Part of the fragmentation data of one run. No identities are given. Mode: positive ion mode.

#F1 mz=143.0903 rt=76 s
99.8704 24
100.0336 15
107.0845 22
114.1031 9
115.0532 27
116.9695 27
125.0957 100
127.0395 20
137.0589 28

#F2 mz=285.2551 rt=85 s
102.9548 44
109.0978 90
152.0983 73
198.9396 71
213.9257 100
216.0441 94
217.0574 73
222.0792 33
222.2186 25
260.1867 94
265.1472 83
266.2599 77
267.0658 73
271.1859 71
283.1283 79
283.1557 69

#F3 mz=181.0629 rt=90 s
77.0890 64
97.0645 37
97.9626 10
113.9567 36
117.0537 43
133.0650 45
136.0499 34
139.9634 45
141.9585 100
146.9879 53
149.0556 43
157.1465 49
159.9682 51
165.0853 16
179.0673 51

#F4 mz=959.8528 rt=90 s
155.9836 45
198.8921 40
199.0549 52
328.9186 42
364.9357 60
400.7991 8
511.7791 62
566.3339 22
628.8604 42
652.6973 73
717.8610 43
754.6201 63
786.8951 48
789.2023 28
793.9055 60
806.8320 60
848.7697 52
857.9374 73
957.9857 100
958.0745 23

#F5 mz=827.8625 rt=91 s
141.8581 4
181.0943 23
183.1111 13
358.8934 8
439.9905 18
486.8562 22
519.2526 10
540.0816 10
555.5687 4
582.9397 13
648.9409 20
652.6108 14
693.8055 9
693.9680 15
725.0451 17
727.1365 13
730.9892 18
738.1358 12
738.8713 11
742.8309 14
744.0084 13
767.9629 8
768.0677 20
794.0793 12
825.9677 100
826.1372 4

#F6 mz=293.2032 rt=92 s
89.0436 28
103.0560 30
149.0727 24
149.8732 30
151.1917 36
160.1313 100
161.1350 30
165.0522 18
182.0785 28
183.1004 25
191.2049 29
197.1895 22
217.0020 24
231.0234 22
232.0197 21
232.0500 30
232.0924 22
237.1157 24
245.0567 31
247.1095 65
249.0920 17
267.0370 22
272.8833 21
273.2121 24
287.9313 27
289.1381 23
291.1109 39
293.1995 36

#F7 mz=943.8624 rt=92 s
189.7930 9
275.0078 72
275.1299 85
415.4672 31
439.0227 20
449.5344 35
547.9448 19
548.0706 100
676.0409 54
693.0878 85
694.8441 54
713.1078 63
713.7404 59
727.3032 65
788.6493 70
825.9603 52
932.8341 46

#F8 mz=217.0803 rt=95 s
128.9830 49
141.0912 100
150.1218 38
151.0401 40
151.1673 19
152.9637 42
157.0817 19
158.0785 42
168.7932 15
177.0067 49
185.1229 58
199.1365 58

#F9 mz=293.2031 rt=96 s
132.1095 17
134.9056 16
136.0778 31
142.1213 20
160.1310 100
161.1534 8
162.1376 29
165.0675 26
176.0152 23
182.0834 39
186.9279 5
208.0034 11
211.8817 6
219.0324 28
221.1552 24
231.1716 21
247.1076 45
248.1098 8
248.9757 17
249.0417 6
253.1063 23
254.2188 26
273.1528 24
273.2186 14
274.2360 22
290.7850 22
291.0396 17
291.1448 7

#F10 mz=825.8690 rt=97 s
354.1327 96
372.7670 83
375.1106 49
379.0020 100
399.3960 89
505.8179 77
526.3967 40
556.9582 49
601.9612 70
634.9437 81
635.4101 74
650.0563 23
686.1110 68
696.1560 89
737.0334 17
738.2225 13
742.9938 45
750.8529 55
750.9292 17
765.8633 98
767.0588 51
768.0347 79
802.8801 51
805.0243 66
822.0013 53

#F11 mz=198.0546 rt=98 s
98.9539 100
105.9407 93
141.0888 72
151.0351 37
151.0791 81
153.0916 84
154.1251 93
155.1199 63
155.9464 79
156.0756 93
157.0817 98
158.9579 88
182.9846 100
196.1233 84

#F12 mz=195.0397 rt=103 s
107.0519 86
117.0669 67
121.0865 86
122.0586 32
128.9810 27
133.0331 87
136.0710 40
136.9360 86
137.0548 86
150.0587 89
150.9645 84
151.0354 25
153.9451 49
154.9723 100
164.9834 64
167.9800 52
172.9923 65
176.0261 70
177.0785 57
179.0207 83
182.1594 49
192.9980 73
193.1557 41

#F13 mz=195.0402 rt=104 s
115.0003 64
126.0952 43
128.9832 98
151.0819 64
151.9687 70
152.9836 61
154.9591 64
156.1729 18
158.0137 50
167.9207 68
174.0357 100
174.9956 71
175.9918 91
177.0150 93

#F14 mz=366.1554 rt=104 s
142.1239 70
160.1315 89
165.1394 52
166.9164 55
180.0570 100
180.0810 70
192.0426 41
209.0844 84
232.1504 61
238.9676 80
262.0269 32
267.2781 34
273.0053 80
276.1215 77
277.1841 50
281.1675 91
285.2836 50
297.1284 70
305.2444 62
306.0656 70
308.8886 48
346.1717 86
347.1054 77
347.3067 66
359.8561 9
363.3187 30

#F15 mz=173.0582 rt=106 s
107.0087 98
111.0231 76
112.1140 66
114.0249 81
114.0504 65
114.0972 76
115.0451 71
115.0772 82
125.9880 68
130.1203 68
135.0770 74
138.0468 77
141.0961 74
155.0706 56
157.0869 81
163.0693 100
171.0373 52
171.0998 48

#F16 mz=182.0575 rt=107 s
83.1048 49
93.8969 39
97.9692 47
107.0108 49
115.0473 47
125.0604 46
129.1166 60
139.0799 51
139.9214 37
140.0509 49
140.0838 50
140.1003 42
141.9594 100
143.0841 51
145.0475 36
147.9815 58
155.0731 37
156.0237 57
156.1381 60
159.0059 30
159.9836 55
162.9702 45
162.9981 43
164.1409 41
165.0499 32
165.0896 45
165.9895 60
167.1582 27

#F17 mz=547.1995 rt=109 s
245.0883 36
247.0519 44
265.0670 59
281.0841 38
303.2104 58
320.1147 47
321.9225 62
396.7444 40
449.2187 56
464.2570 100
469.2099 67
487.0943 78
488.9232 52
503.5701 44
522.1645 58
539.4909 44
544.1417 45
544.1783 36
544.2856 48
545.1170 38
545.3122 58

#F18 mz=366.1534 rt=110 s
114.0909 49
131.0642 51
144.0833 64
169.1401 100
207.1064 66
215.1448 59
222.1215 50
223.0508 46
243.1326 56
251.9620 80
266.9041 49
277.1709 53
284.2024 51
297.1593 74
304.1295 53
305.2097 50
308.9377 59
319.1079 74
319.1968 54
322.8981 54
337.1378 71
343.0022 69
346.1385 59
357.6926 87
359.1808 76
359.4425 83
359.7279 61
364.3528 50

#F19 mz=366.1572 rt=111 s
117.1036 72
131.0688 100
160.0945 54
160.1272 75
171.8244 69
180.1326 56
181.0870 54
182.1085 79
183.1045 65
200.0732 83
215.1362 61
221.1409 65
225.1632 58
284.0449 77
285.3107 68
292.1515 63
297.9868 68
313.0122 54
316.1749 68
328.6958 63
341.4009 58
345.0103 63
346.2275 54
349.1181 57
354.1785 63
354.6730 64
359.8337 68
364.1843 61

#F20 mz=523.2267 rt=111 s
132.0801 80
182.1300 89
197.0781 85
221.0610 67
226.1557 80
229.1041 93
253.1544 74
256.9748 85
262.0851 76
289.1455 96
296.8439 68
312.0342 74
318.1454 50
335.2004 74
337.2658 68
346.0757 48
390.9273 19
401.0333 65
408.2309 61
408.8543 13
419.4610 78
462.9847 28
514.2641 91
521.1693 91
521.3239 100

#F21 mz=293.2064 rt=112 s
94.8947 31
102.0908 29
113.9868 22
115.8364 31
121.0297 29
146.0641 24
159.0989 35
160.1326 100
161.0326 23
167.8460 29
175.1033 26
175.1217 31
189.0813 22
215.0778 19
220.0060 38
221.0758 31
221.9555 19
223.0450 29
235.0950 21
237.1009 30
246.1208 20
256.2447 27
273.1305 32
273.2160 29
275.2560 29
276.1349 64
291.0831 33
291.2361 19

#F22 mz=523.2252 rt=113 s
110.0983 59
129.1027 59
153.0674 68
155.0782 45
183.1116 45
226.1677 58
245.9211 45
267.1287 59
295.0466 55
297.1972 57
297.9800 50
302.9647 62
325.0690 55
389.1902 100
420.2155 46
426.0242 51
428.8055 55
435.1503 37
436.8083 46
447.7103 63
448.0220 63
448.6793 76
455.0289 63
463.1903 41
480.2802 45
494.8511 39
507.7457 43
520.2250 54

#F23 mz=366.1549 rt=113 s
81.1014 74
142.8296 49
186.0940 46
197.1229 63
198.1132 74
205.0781 57
207.1008 49
221.1114 59
243.1296 63
261.1131 44
261.1356 47
281.0643 46
294.0971 44
302.1304 60
303.1483 64
304.2164 36
305.1022 49
314.6869 100
315.1566 74
315.1814 46
322.0299 50
327.0166 69
328.0611 73
329.1867 77
344.1866 71
348.2078 61
349.9293 49
364.2095 63

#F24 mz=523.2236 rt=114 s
78.8996 63
95.9758 54
129.1003 70
208.0816 72
226.1508 66
227.1475 72
228.1204 81
240.0643 55
253.1071 48
254.0198 67
280.0345 57
281.1412 70
290.1516 45
304.0916 52
304.9494 42
321.0273 49
349.0515 100
359.0341 45
362.9172 45
419.2250 88
422.1802 67
436.0103 63
436.2306 79
437.2079 52
485.3643 52
496.2070 70
507.4904 55
516.7089 67

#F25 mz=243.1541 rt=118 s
102.0868 57
107.0438 63
121.0385 60
123.1164 62
124.9694 62
133.8978 43
140.0463 78
151.1114 57
174.0779 51
177.8715 8
182.0737 79
183.1002 65
203.1463 84
205.0471 63
205.1922 57
218.9211 44
220.1271 97
221.1558 59
223.9942 100
224.9573 59
227.1415 40
240.7802 11
241.1076 57

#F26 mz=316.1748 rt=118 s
99.0433 10
99.0592 19
102.0888 14
115.0431 12
116.0743 18
129.0987 10
130.9800 13
136.0805 10
149.0099 11
156.9400 11
173.1313 12
176.0961 13
177.0882 13
185.0882 11
188.9993 11
199.1831 13
203.1391 20
216.1223 100
227.1055 13
227.1745 10
235.1775 13
254.1434 11
256.1365 12
257.8401 12
270.1687 10
278.8202 19
279.2324 11
313.8297 12

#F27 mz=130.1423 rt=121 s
91.0209 100
91.9985 9
113.9550 26
114.0973 76
128.0674 72

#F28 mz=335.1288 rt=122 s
107.0459 50
132.0481 61
155.0732 60
168.1091 44
181.0493 46
188.0839 60
206.0626 64
224.1014 54
227.1025 57
236.9846 77
245.0948 80
248.1607 66
251.0690 71
259.0526 63
261.1356 59
263.0913 57
266.1181 67
270.0902 47
270.9675 100
288.0908 61
293.0980 41
298.1646 71
303.0929 74
314.2106 46
324.6637 64
326.1902 44
326.7433 51
333.1814 51

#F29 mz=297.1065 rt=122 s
103.0765 77
110.0690 95
114.0952 52
124.0522 100
137.1318 67
139.0378 73
161.0957 73
166.0923 60
169.0600 58
174.9665 57
176.9861 67
179.0359 63
187.0209 97
188.0757 67
191.0265 77
192.0897 85
201.1867 73
207.1152 75
218.0651 83
237.1102 47
237.2113 75
239.2386 47
257.0067 73
257.2433 55
258.2592 55
260.0241 63
281.0644 73
281.1229 80

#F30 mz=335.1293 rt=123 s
98.0595 78
136.0759 61
155.0658 64
164.0647 69
167.8848 55
174.0543 47
175.1140 64
184.9989 66
187.1135 80
204.1701 50
211.1414 70
217.0847 70
220.0888 64
223.0897 86
229.0500 80
245.0761 58
250.9997 55
263.1592 52
281.0878 56
296.1485 100
297.1905 64
310.3633 77
315.1850 67
321.3304 91
322.8662 95
329.1543 56
333.0761 52
333.1815 66

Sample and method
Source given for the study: Homo sapiens
Acquired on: maXis
Dataset: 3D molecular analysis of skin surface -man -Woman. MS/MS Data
